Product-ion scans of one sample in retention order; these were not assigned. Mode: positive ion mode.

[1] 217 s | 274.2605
70.0333; 37
84.9290; 62
88.0458; 108
106.0570; 61
130.9756; 17
150.9177; 19
158.9071; 32
168.9166; 17
174.8832; 17
176.9167; 18
186.9039; 23
204.9142; 24
228.9468; 19
232.9133; 27
254.2350; 17
256.2489; 152
257.2512; 22
274.2607; 999

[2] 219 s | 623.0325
269.9230; 39
287.9362; 38
289.9293; 56
331.9435; 95
351.9510; 77
353.9438; 39
393.9630; 223
413.9707; 128
415.9663; 129
455.9822; 181
457.9797; 48
475.9914; 183
477.9851; 358
478.9846; 43
540.0043; 889
541.0066; 105
558.0154; 293
623.0317; 999

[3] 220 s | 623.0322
289.9312; 53
331.9424; 103
351.9505; 82
353.9462; 39
393.9635; 186
413.9701; 110
415.9654; 126
455.9806; 138
457.9788; 59
475.9901; 185
477.9851; 326
478.9876; 38
540.0045; 835
541.0074; 85
558.0145; 268
623.0318; 999

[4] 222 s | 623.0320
269.9226; 41
287.9347; 39
289.9313; 56
291.9268; 42
331.9434; 88
351.9522; 77
393.9633; 223
413.9696; 115
415.9663; 104
455.9829; 153
457.9788; 65
475.9895; 185
477.9841; 333
478.9836; 43
540.0036; 898
541.0052; 90
558.0148; 290
623.0320; 999

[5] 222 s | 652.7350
229.9850; 71
527.1801; 752
527.6839; 516
528.1816; 999
528.6832; 492
529.1813; 132
559.1770; 283
559.6827; 181
560.1805; 376
560.6807; 229
561.1797; 97
619.7316; 88
620.2379; 84
620.7330; 115
621.2389; 87
622.7461; 150
623.7479; 78
652.7307; 103

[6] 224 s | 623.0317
289.9294; 60
290.9139; 38
331.9443; 105
333.9400; 38
351.9507; 73
353.9453; 43
393.9634; 167
395.9563; 40
413.9707; 127
415.9658; 120
455.9823; 174
457.9792; 54
475.9892; 171
477.9856; 302
540.0037; 836
541.0080; 105
558.0150; 268
623.0317; 999

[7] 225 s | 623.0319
289.9310; 55
290.9145; 43
331.9433; 100
351.9496; 74
353.9478; 40
373.9557; 40
393.9625; 188
413.9706; 129
415.9669; 119
455.9823; 167
457.9789; 61
475.9885; 184
477.9847; 310
540.0034; 876
541.0045; 97
558.0146; 281
623.0325; 999

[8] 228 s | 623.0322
269.9218; 38
289.9305; 59
331.9432; 90
351.9503; 81
353.9445; 36
393.9626; 189
413.9715; 110
415.9659; 101
455.9831; 143
457.9791; 61
475.9886; 202
477.9843; 324
478.9827; 38
540.0036; 920
541.0052; 105
558.0153; 267
623.0319; 999

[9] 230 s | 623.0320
289.9295; 66
329.9477; 40
331.9439; 107
351.9504; 73
353.9461; 47
391.9677; 40
393.9636; 180
395.9611; 44
413.9693; 141
415.9667; 123
455.9827; 156
457.9783; 48
475.9891; 204
477.9849; 338
540.0036; 870
541.0073; 94
558.0153; 310
623.0317; 999

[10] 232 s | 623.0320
289.9292; 50
331.9441; 109
351.9510; 64
353.9465; 39
393.9634; 189
395.9594; 46
413.9703; 128
415.9661; 111
455.9820; 166
457.9781; 50
475.9904; 185
477.9857; 326
540.0035; 872
541.0082; 94
558.0159; 285
559.0165; 39
623.0314; 999

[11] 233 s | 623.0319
289.9288; 64
290.9161; 36
331.9430; 76
351.9498; 74
393.9637; 182
413.9713; 113
415.9674; 126
455.9826; 149
457.9786; 45
475.9897; 184
477.9849; 307
478.9851; 43
540.0042; 817
541.0085; 80
558.0162; 265
623.0317; 999

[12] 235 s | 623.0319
289.9313; 54
290.9164; 45
291.9268; 44
331.9437; 90
351.9512; 64
353.9466; 45
393.9630; 201
413.9713; 128
415.9660; 118
455.9821; 194
457.9787; 62
475.9885; 201
477.9847; 342
478.9803; 48
540.0046; 904
541.0065; 99
558.0153; 296
623.0317; 999

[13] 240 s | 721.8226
528.2388; 999
528.7417; 574
529.2421; 460
529.7462; 110
613.2500; 280
613.7519; 219
620.7996; 364
621.2967; 198
621.7968; 155
622.2714; 85
623.8074; 210
629.2667; 805
629.7670; 468
630.2723; 210
630.7571; 92
644.0110; 85
708.8138; 171
721.8181; 660

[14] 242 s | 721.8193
139.0147; 122
519.2360; 150
528.2382; 999
528.7390; 494
529.2424; 338
613.2588; 420
613.7501; 312
614.2523; 176
620.7905; 269
621.2934; 103
621.7936; 187
623.8042; 130
629.2637; 693
629.7638; 930
630.2695; 300
705.8057; 167
708.8154; 188
721.8186; 836

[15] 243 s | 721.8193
359.1635; 92
528.2383; 999
528.7416; 429
529.2395; 189
529.7437; 115
613.2521; 168
613.7544; 160
614.2641; 92
620.7991; 190
621.2932; 139
621.8006; 86
623.8035; 168
629.2664; 711
629.7698; 554
630.2722; 117
631.2631; 98
705.8047; 77
721.8203; 735

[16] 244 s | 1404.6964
140.0834; 155
168.0819; 375
334.1651; 500
335.1703; 137
436.2375; 999
437.2431; 229
519.2804; 361
606.2108; 128
607.2087; 125
632.3618; 458
633.3703; 103
749.3928; 98
919.4116; 342
920.4227; 318
1184.6409; 125
1185.6300; 109
1354.6678; 244
1355.6638; 190

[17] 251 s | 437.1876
188.8972; 91
303.1159; 124
380.0312; 45
437.1865; 999

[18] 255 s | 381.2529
171.0425; 393
173.0558; 73
178.9156; 34
188.8993; 56
224.8859; 32
224.9205; 44
277.1120; 35
339.1835; 118
340.1885; 40
381.2531; 999

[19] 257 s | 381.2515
109.0371; 25
171.0407; 341
173.0580; 47
188.9012; 33
227.0442; 34
244.9057; 23
260.9237; 22
309.9398; 21
314.8980; 22
336.1204; 21
339.1834; 95
381.2528; 999

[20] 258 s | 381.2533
171.0421; 427
172.0441; 37
173.0571; 110
204.8830; 30
213.0410; 25
224.9303; 29
243.0482; 35
247.9190; 28
269.9557; 29
275.1880; 24
339.1873; 32
381.2530; 999

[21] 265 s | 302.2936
70.0339; 23
85.0714; 20
88.0461; 44
102.0623; 49
105.0426; 29
106.0591; 46
130.9764; 31
148.9898; 21
175.0944; 22
176.8721; 37
184.9233; 27
202.9344; 20
244.8978; 21
254.9296; 22
258.2643; 44
284.2841; 177
285.2862; 58
302.2936; 999

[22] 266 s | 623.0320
289.9299; 51
331.9440; 95
333.9395; 43
351.9513; 80
353.9472; 50
393.9637; 180
413.9703; 129
415.9666; 109
455.9827; 172
457.9790; 49
475.9908; 210
477.9850; 302
540.0037; 916
541.0076; 104
558.0146; 284
623.0323; 999

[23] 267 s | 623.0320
289.9306; 43
331.9439; 101
333.9388; 40
351.9500; 75
353.9468; 52
373.9577; 45
393.9637; 179
413.9697; 132
415.9665; 124
455.9819; 195
457.9792; 63
475.9881; 195
477.9857; 357
540.0035; 897
541.0052; 100
558.0142; 256
559.0210; 40
623.0319; 999

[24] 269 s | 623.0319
269.9239; 38
289.9312; 46
331.9418; 99
351.9505; 59
393.9630; 182
413.9702; 127
415.9648; 125
455.9820; 165
457.9803; 52
475.9901; 157
477.9850; 284
478.9848; 36
540.0037; 858
541.0062; 92
558.0155; 290
623.0314; 999

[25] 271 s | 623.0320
289.9325; 42
311.9370; 36
331.9442; 97
351.9500; 79
373.9565; 38
393.9633; 163
413.9698; 129
415.9655; 112
455.9827; 163
457.9792; 46
475.9890; 194
477.9846; 317
540.0034; 783
541.0063; 93
558.0148; 280
623.0316; 999

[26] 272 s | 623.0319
289.9310; 61
290.9166; 40
331.9431; 93
351.9511; 79
353.9466; 44
373.9580; 46
393.9625; 194
395.9572; 44
413.9705; 133
415.9648; 128
455.9836; 163
457.9791; 44
475.9875; 194
477.9844; 312
540.0040; 896
541.0069; 92
558.0156; 300
623.0316; 999

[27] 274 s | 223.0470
96.9109; 123
118.9680; 97
189.0007; 92
190.9812; 722
192.9777; 107
194.9751; 140
207.0167; 999
208.0123; 94
208.9949; 854

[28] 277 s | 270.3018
85.0714; 14
100.0251; 8
102.0983; 21
114.8915; 10
167.0644; 8
184.1838; 31
186.2017; 331
187.2056; 29
270.3017; 999

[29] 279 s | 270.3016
85.0708; 7
102.0995; 43
109.0375; 5
140.8948; 6
148.9896; 6
158.9074; 6
160.9012; 6
184.1821; 17
186.2021; 316
187.2063; 17
188.8958; 7
194.9234; 5
270.3020; 999

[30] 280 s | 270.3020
102.1001; 32
160.9020; 10
167.0033; 9
178.9134; 11
184.1873; 38
186.2018; 346
187.2044; 38
188.8984; 17
224.9289; 9
242.2783; 7
270.3016; 999

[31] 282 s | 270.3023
98.9559; 14
102.1002; 59
114.1001; 14
132.9020; 13
148.9881; 25
158.1699; 13
158.9050; 12
160.9019; 13
184.1861; 16
186.2021; 316
187.2056; 27
188.8998; 18
211.0170; 12
226.2430; 18
270.3016; 999

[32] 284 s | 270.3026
84.9281; 32
100.0842; 20
132.9048; 29
145.0784; 18
160.9006; 56
184.1839; 33
186.2012; 294
187.2039; 27
197.1151; 19
206.8843; 25
206.9075; 23
270.3017; 999

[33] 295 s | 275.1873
79.0234; 209
91.0249; 357
93.0413; 298
95.0565; 164
105.0423; 401
107.0580; 201
117.0434; 508
119.0595; 300
121.0383; 182
129.0446; 209
131.0611; 999
133.0776; 199
135.0567; 198
145.0777; 910
149.0370; 183
159.0949; 363
163.0541; 164
215.1622; 438

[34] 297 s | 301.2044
91.0248; 542
93.0415; 352
95.0558; 243
105.0427; 733
107.0578; 286
117.0441; 548
119.0596; 430
129.0448; 236
131.0605; 999
133.0761; 722
143.0618; 431
145.0782; 479
147.0947; 231
157.0784; 247
159.0952; 645
171.0949; 484
173.1104; 428
301.2034; 490

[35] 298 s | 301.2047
79.0233; 296
91.0254; 499
93.0414; 254
105.0424; 627
107.0591; 293
117.0434; 484
119.0598; 449
129.0453; 346
131.0608; 999
133.0760; 621
143.0607; 230
145.0781; 962
147.0924; 365
157.0787; 353
159.0951; 571
171.0963; 437
173.1121; 458
301.2039; 673

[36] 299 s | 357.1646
90.9471; 105
104.9734; 92
118.9936; 58
145.0022; 54
171.0118; 58
175.0207; 80
191.0209; 108
201.0222; 80
209.0300; 97
214.9031; 65
231.0569; 80
254.0692; 61
265.0716; 56
271.0885; 56
287.0807; 80
339.1535; 999
340.1540; 199
357.1633; 297

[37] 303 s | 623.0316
289.9315; 58
291.9246; 42
331.9435; 118
333.9379; 41
351.9497; 82
353.9457; 58
373.9561; 51
393.9624; 204
413.9710; 130
415.9660; 150
455.9818; 168
457.9809; 54
475.9901; 217
477.9845; 352
540.0032; 886
541.0058; 94
558.0145; 315
623.0312; 999

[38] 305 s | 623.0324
289.9307; 59
291.9250; 48
329.9480; 57
331.9431; 115
351.9524; 82
373.9547; 59
393.9628; 231
413.9704; 132
415.9657; 133
455.9823; 197
457.9790; 56
475.9909; 219
477.9850; 343
540.0038; 923
541.0054; 116
558.0153; 278
559.0181; 42
623.0321; 999

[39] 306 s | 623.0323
289.9306; 37
329.9474; 37
331.9433; 85
351.9506; 59
393.9629; 159
413.9695; 113
415.9661; 104
455.9810; 146
457.9776; 54
475.9876; 155
477.9849; 283
478.9830; 38
540.0040; 854
541.0063; 93
558.0148; 266
623.0319; 999

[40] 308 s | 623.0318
289.9304; 61
331.9440; 101
351.9511; 66
393.9627; 168
413.9701; 98
415.9640; 101
455.9828; 134
457.9781; 51
475.9899; 169
477.9852; 301
540.0038; 787
541.0072; 81
558.0150; 259
623.0318; 999

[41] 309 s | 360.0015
188.9007; 122
192.0259; 93
223.0498; 73
229.0590; 85
269.0900; 55
285.1052; 50
297.1683; 59
341.1678; 999
342.1695; 368

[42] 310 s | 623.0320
289.9303; 60
331.9446; 82
351.9517; 66
353.9445; 40
393.9630; 168
413.9708; 131
415.9655; 101
455.9835; 162
457.9818; 46
475.9896; 162
477.9847; 309
478.9837; 49
540.0037; 841
541.0054; 85
558.0162; 278
623.0311; 999

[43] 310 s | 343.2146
91.0260; 275
120.0562; 464
131.0603; 259
132.0575; 324
146.0756; 456
162.0696; 452
164.0838; 270
174.0727; 354
180.0844; 420
192.0831; 999
284.2274; 277
298.2404; 898
303.2196; 360
325.2033; 293
326.2377; 892
327.2415; 466
341.1682; 531
343.2147; 344

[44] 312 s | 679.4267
341.1693; 491
342.1738; 71
344.1750; 12
345.1638; 14
357.1632; 38
359.1802; 999
360.1842; 216
361.1861; 30
363.1786; 13
365.1997; 25
377.1920; 399
378.1943; 101
379.1894; 13

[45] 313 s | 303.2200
81.0385; 264
91.0251; 861
105.0429; 561
107.0577; 318
117.0437; 800
119.0595; 700
129.0446; 293
131.0603; 999
133.0759; 339
141.0478; 232
143.0616; 485
145.0774; 939
147.0940; 332
157.0800; 343
159.0946; 320
161.0721; 277
169.0805; 358
303.2207; 281

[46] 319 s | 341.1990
162.8995; 22
201.0361; 22
205.0257; 23
207.0724; 24
231.0526; 24
243.0758; 28
269.0964; 28
333.1678; 32
337.1941; 31
339.1817; 104
341.1992; 999

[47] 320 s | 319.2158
91.0253; 553
93.0411; 262
105.0422; 450
117.0442; 708
119.0598; 450
129.0444; 357
131.0606; 313
133.0769; 204
141.0467; 331
143.0621; 595
145.0775; 394
151.0892; 999
155.0635; 211
161.0740; 213
169.0801; 409
185.1134; 218
187.0919; 301
217.1420; 276

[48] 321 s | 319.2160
91.0252; 519
93.0410; 285
105.0426; 502
117.0441; 665
119.0595; 416
129.0447; 380
131.0609; 420
133.0771; 195
141.0478; 270
143.0617; 531
145.0777; 471
151.0892; 999
157.0792; 263
161.0751; 195
169.0796; 390
185.1131; 214
187.0922; 217
217.1417; 251

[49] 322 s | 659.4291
341.1991; 999
342.2032; 260
343.2137; 27
357.1655; 31
358.1706; 27
359.1885; 16
363.1837; 113
364.1859; 13
375.1774; 57
376.1770; 67
377.1905; 22

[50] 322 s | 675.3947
298.8982; 47
339.1552; 75
343.2060; 57
357.1645; 778
358.1702; 110
363.1843; 84
375.1772; 999
376.1802; 339
377.1731; 60
377.2051; 45
393.1844; 85
400.1520; 78
445.1774; 73
452.1507; 44
605.3579; 48
659.4030; 45
675.3884; 150

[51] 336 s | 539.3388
289.1350; 650
290.1385; 121
291.1392; 17
307.1465; 999
308.1499; 193
309.1502; 22
311.1407; 11
325.1577; 80
326.1614; 17

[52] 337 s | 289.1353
71.9214; 41
97.9385; 51
104.9746; 54
110.9486; 88
118.9903; 41
122.9857; 45
128.9611; 48
137.0025; 62
140.9988; 46
146.9743; 45
150.9838; 40
159.0100; 37
183.0494; 38
185.0279; 44
219.0521; 48
237.0640; 44
255.0731; 49
289.1351; 999

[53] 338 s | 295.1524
81.0394; 50
101.9342; 44
107.0561; 58
121.0734; 38
144.0658; 46
147.0975; 61
163.0897; 56
235.0805; 37
285.1287; 54
289.1331; 39
293.1248; 94
293.2186; 55
295.1534; 999

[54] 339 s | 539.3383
289.1350; 607
290.1384; 112
291.1386; 15
307.1464; 999
308.1498; 190
309.1506; 23
311.1398; 12
325.1583; 72
326.1609; 13

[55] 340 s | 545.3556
81.0410; 10
250.1622; 11
289.1343; 61
292.1382; 12
293.1242; 55
294.1261; 23
295.1521; 999
296.1556; 170
297.1600; 28
307.1438; 77
308.1492; 33
309.1509; 27
310.1478; 25
311.1384; 121
312.1468; 15
313.1577; 18
315.1301; 23
545.3610; 12

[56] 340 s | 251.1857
67.0224; 392
79.0234; 324
81.0397; 999
91.0248; 205
93.0408; 484
95.0574; 963
105.0413; 131
107.0581; 441
109.0744; 270
119.0581; 164
121.0748; 292
131.0611; 245
133.0758; 151
135.0917; 288
137.1092; 127
145.0782; 219
149.0742; 129
149.1114; 108

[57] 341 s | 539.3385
289.1346; 640
290.1388; 117
291.1391; 13
307.1462; 999
308.1498; 174
309.1509; 35
311.1396; 12
325.1577; 72
326.1596; 24

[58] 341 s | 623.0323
287.9351; 39
289.9302; 58
331.9435; 78
351.9508; 69
393.9634; 155
413.9695; 110
415.9666; 101
455.9836; 122
457.9730; 41
475.9895; 175
477.9846; 316
540.0031; 796
541.0087; 107
558.0144; 245
623.0319; 999

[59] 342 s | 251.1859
67.0213; 489
79.0234; 493
81.0392; 971
91.0240; 287
93.0408; 460
95.0571; 999
105.0413; 178
107.0579; 522
109.0736; 394
119.0594; 150
121.0758; 543
131.0602; 279
133.0764; 163
135.0918; 395
149.0734; 167
149.1117; 176
159.0936; 148
173.1106; 150

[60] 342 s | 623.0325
287.9358; 37
289.9313; 40
290.9155; 41
291.9254; 38
331.9435; 96
351.9528; 65
353.9454; 41
393.9641; 185
413.9711; 121
415.9677; 111
455.9831; 172
457.9796; 52
475.9886; 177
477.9849; 307
540.0037; 840
541.0076; 101
558.0140; 271
623.0325; 999

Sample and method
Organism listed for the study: Rivulariaceae
MS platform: maXis
Preparation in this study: Cyanobacteria extracts and SPE fractions; UltiMate 3000 UPLC, Kinetex 1.7 um C18 column (50x2.1 mm), maXis Impact HD Q-TOF, ESI.
Sample: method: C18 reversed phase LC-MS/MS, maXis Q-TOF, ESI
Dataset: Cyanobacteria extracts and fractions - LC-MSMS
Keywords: Rivulariaceae, Cyanobacteria
